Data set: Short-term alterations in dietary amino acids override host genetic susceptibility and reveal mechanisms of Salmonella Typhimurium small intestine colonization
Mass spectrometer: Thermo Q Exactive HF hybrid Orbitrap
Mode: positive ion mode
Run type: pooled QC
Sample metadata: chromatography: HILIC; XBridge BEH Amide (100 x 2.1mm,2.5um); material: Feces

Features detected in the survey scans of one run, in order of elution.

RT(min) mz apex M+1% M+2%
1.55 350.268 4.1e5 - -
1.55 114.091 1.4e6 - -
1.55 468.368 5.8e5 - -
1.55 374.363 4.7e5 - -
1.55 585.271 4.6e5 - -
1.55 578.336 4.1e5 - -
1.56 546.309 1.1e6 37 -
1.56 575.336 7.4e5 - -
1.56 552.347 6.4e5 - -
1.56 614.426 6.2e5 - -
1.56 209.138 6.0e5 - -
1.56 418.332 5.8e5 - -
1.56 155.154 5.5e5 - -
1.56 628.405 5.5e5 - -
1.56 546.345 4.8e5 - -
1.56 534.309 3.4e6 27 -
1.56 529.294 1.6e6 - -
1.56 536.325 1.4e6 35 34
1.56 517.311 1.2e6 - -
1.56 116.071 5.6e5 - -
1.56 292.263 4.5e5 - -
1.57 516.300 1.9e6 34 -
1.57 573.357 1.0e6 41 -
1.57 612.163 9.0e5 - -
1.57 587.373 6.8e5 37 -
1.57 700.337 5.3e5 - -
1.57 526.377 4.1e5 - -
1.57 347.313 2.0e6 - -
1.57 648.374 5.7e5 43 -
1.57 347.325 4.3e5 - -
1.58 997.585 1.8e6 61 -
1.59 556.330 1.2e6 - -
1.59 575.373 5.9e5 - -
1.59 1001.606 1.1e6 - -
1.59 484.289 9.0e5 - -
1.59 499.320 7.3e5 - -
1.59 402.285 5.5e5 - -
1.59 476.307 5.1e5 - -
1.59 388.254 4.9e5 - -
1.59 1017.630 4.1e5 30 -
1.60 432.280 5.5e5 24 -
1.60 129.331 4.9e5 - -
1.60 126.022 4.5e5 - -
1.60 1013.579 1.1e6 - -
1.60 397.179 6.4e5 - -
1.60 462.267 4.8e5 31 -
1.61 580.351 2.8e6 30 5
1.61 497.276 2.7e6 - -
1.61 478.262 6.0e5 - -
1.61 650.390 4.5e5 - -
1.61 556.258 4.2e5 - -
1.62 995.569 1.1e6 71 -
1.62 331.205 4.3e5 - -
1.62 498.269 4.6e5 - -
1.62 522.286 7.1e5 - -
1.63 1014.583 7.2e5 - -
1.63 559.341 5.1e5 35 -
1.65 503.315 1.8e6 26 -
1.66 245.150 8.6e5 - -
1.66 272.160 7.5e5 19 -
1.67 273.181 1.0e6 13 -
1.68 536.265 4.0e5 34 -
1.73 97.040 7.5e5 - -
1.76 363.216 4.2e5 - -
1.76 776.232 2.9e6 69 -
1.76 102.128 5.5e5 - -
1.76 622.431 4.2e5 - -
1.77 594.400 2.9e6 36 -
1.77 599.355 4.8e5 36 -
1.79 778.229 1.5e6 44 21
1.80 598.431 2.9e6 38 -
1.80 86.824 7.2e5 - -
1.80 484.363 6.4e5 31 -
1.80 640.405 4.3e5 40 -
1.80 348.943 4.2e5 - -
1.80 74.096 3.4e6 - -
1.80 86.823 1.5e6 - -
1.80 116.070 5.3e5 - -
1.80 346.292 4.7e5 - -
1.80 345.664 4.3e5 - -
1.80 626.426 4.9e5 39 -
1.81 534.346 7.8e5 27 9
1.81 348.297 7.6e5 - -
1.81 401.341 4.9e5 - -
1.82 613.414 6.1e5 20 -
1.82 97.040 2.3e6 5 -
1.83 483.351 8.1e5 14 -
1.83 234.149 1.8e6 18 -
1.83 456.332 1.7e6 34 5
1.83 612.410 1.6e6 - -
1.83 466.316 6.2e5 25 -
1.83 396.171 5.2e5 - -
1.84 208.060 6.4e5 15 -
1.84 643.279 5.5e5 - -
1.85 492.202 2.4e6 - -
1.85 269.090 1.8e6 - -
1.85 565.360 1.7e6 14 6
1.85 430.316 1.2e6 - -
1.85 297.144 5.6e5 15 -
1.85 746.404 4.1e5 55 -
1.85 246.102 3.6e6 - -
1.85 515.191 3.3e6 26 -
1.85 482.347 2.6e6 - -
1.85 230.101 9.3e5 - -
1.85 711.421 8.6e5 44 -
1.85 642.421 6.5e5 - -
1.85 228.091 4.5e5 - -
1.86 155.154 8.5e5 12 -
1.86 548.325 9.3e5 31 8
1.86 102.128 6.3e5 - -
1.86 496.208 4.8e5 - -
1.87 292.166 1.3e6 15 -
1.87 428.300 7.5e5 25 -
1.87 291.145 1.5e6 - -
1.91 344.228 1.5e6 14 -
1.91 480.278 1.3e6 29 5
1.91 283.175 1.1e6 12 -
1.91 300.202 2.9e6 - -
1.91 196.126 1.1e6 12 -
1.91 388.254 1.1e6 16 -
1.92 256.175 2.1e6 - -
1.92 212.149 1.0e6 - -
1.92 476.306 5.3e5 - -
1.92 432.280 7.8e5 - -
1.93 151.097 8.7e5 - -
1.95 151.097 2.0e6 - -
1.95 471.281 2.9e6 25 4
1.95 614.426 1.5e6 41 -
1.95 329.171 1.0e6 19 -
1.95 493.263 5.6e5 25 -
1.97 151.097 2.7e6 - -
1.98 362.174 5.4e5 - -
1.98 593.333 1.2e6 36 -
1.99 89.060 4.2e5 - -
2.00 239.139 5.6e5 12 -
2.00 298.097 5.2e5 - -
2.01 151.097 3.4e6 7 -
2.01 168.123 1.1e6 8 -
2.01 628.405 4.1e5 - -
2.02 79.022 1.9e6 - -
2.03 400.269 5.5e5 21 -
2.03 456.169 6.1e5 28 -
2.04 568.340 1.1e6 36 -
2.05 79.022 1.8e6 - -
2.06 591.317 1.1e6 40 -
2.06 686.182 5.8e5 51 -
2.06 548.371 9.1e5 - -
2.06 782.569 4.0e5 54 -
2.07 79.021 1.5e6 - -
2.07 623.282 5.9e5 - -
2.07 550.387 1.4e6 - -
2.07 529.294 7.5e5 - -
2.07 139.050 5.3e5 - -
2.08 520.270 4.4e5 - -
2.08 544.340 1.9e6 32 -
2.08 546.355 8.0e5 - -
2.08 121.040 5.9e5 - -
2.09 279.134 6.4e5 19 -
2.09 534.309 1.9e6 32 -
2.09 648.374 4.5e5 - -
2.09 166.086 4.2e5 - -
2.10 289.139 6.6e5 - -
2.10 418.331 4.2e5 31 -
2.10 297.144 1.4e6 14 -
2.10 342.202 9.4e5 - -
2.12 122.096 8.1e5 - -
2.13 516.300 1.3e6 - -
2.13 499.292 1.7e6 - -
2.13 551.390 4.7e5 - -
2.13 144.066 4.1e5 - -
2.14 192.069 5.9e5 10 -
2.14 116.070 5.1e5 - -
2.15 413.174 4.5e5 - -
2.15 317.134 7.5e5 - -
2.15 184.073 6.4e5 - -
2.15 552.403 4.8e5 - -
2.15 513.299 2.7e6 30 -
2.15 758.569 1.1e6 49 13
2.15 538.386 8.3e5 34 -
2.15 511.359 8.1e5 - -
2.15 703.574 6.6e5 48 -
2.15 496.361 4.0e5 - -
2.16 147.044 1.7e6 - -
2.16 536.325 1.0e6 - -
2.16 122.096 9.6e5 - -
2.18 498.346 3.6e6 - -
2.18 518.324 9.5e5 - -
2.18 147.044 1.9e6 11 -
2.18 92.037 7.8e5 - -
2.18 116.070 5.0e5 - -
2.19 222.076 1.1e6 12 -
2.19 510.355 3.0e6 - -
2.19 124.083 5.7e5 - -
2.19 997.585 4.6e5 - -
2.19 542.324 4.4e5 - -
2.20 508.340 5.1e5 31 -
2.20 499.348 4.5e5 - -
2.22 127.050 8.9e5 - -
2.22 74.096 3.0e6 - -
2.22 510.392 5.3e5 - -
